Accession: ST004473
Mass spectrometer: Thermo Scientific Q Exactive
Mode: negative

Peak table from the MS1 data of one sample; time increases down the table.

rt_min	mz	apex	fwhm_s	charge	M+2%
17.58	818.011	3.6e5	3	-	-
17.58	845.465	3.4e5	8	-	-
17.58	645.475	3.3e5	2	-	-
17.58	534.981	3.2e5	2	-	-
17.58	676.993	3.2e5	6	-	-
17.58	223.150	7.7e5	4	-	-
17.58	583.482	5.6e5	3	-	-
17.58	628.477	5.5e5	6	-	-
17.58	386.737	5.4e5	15	-	-
17.59	967.967	3.7e5	3	-	-
17.59	933.026	2.9e5	2	-	-
17.59	940.514	2.9e5	2	-	-
17.59	386.786	1.5e6	3	-	-
17.59	468.707	7.5e5	2	-	-
17.59	603.974	6.7e5	6	-	-
17.59	769.023	6.6e5	2	-	-
17.59	554.015	6.2e5	3	-	-
17.59	733.014	5.0e5	3	-	-
17.59	673.973	4.8e5	2	-	-
17.59	550.620	4.2e5	3	-	-
17.59	759.964	3.2e5	2	-	-
17.59	807.956	3.1e5	2	-	-
17.60	605.016	4.8e5	2	-	-
17.60	977.020	4.7e5	2	-	-
17.60	710.977	3.9e5	4	-	-
17.60	952.494	3.4e5	3	-	-
17.60	860.996	5.8e5	25	-	-
17.60	840.970	5.7e5	2	-	-
17.60	788.490	5.1e5	4	2	-
17.60	529.986	4.0e5	2	-	-
17.60	554.990	3.3e5	2	-	-
17.61	305.226	8.1e5	30	-	-
17.61	747.488	6.6e5	7	-	-
17.61	829.491	5.9e5	2	-	-
17.61	412.992	3.8e5	2	-	-
17.61	222.892	9.7e5	17	-	-
17.61	493.492	4.2e5	5	-	-
17.61	606.942	3.3e5	3	-	-
17.61	756.003	2.0e5	2	-	-
17.62	808.983	3.4e5	4	-	-
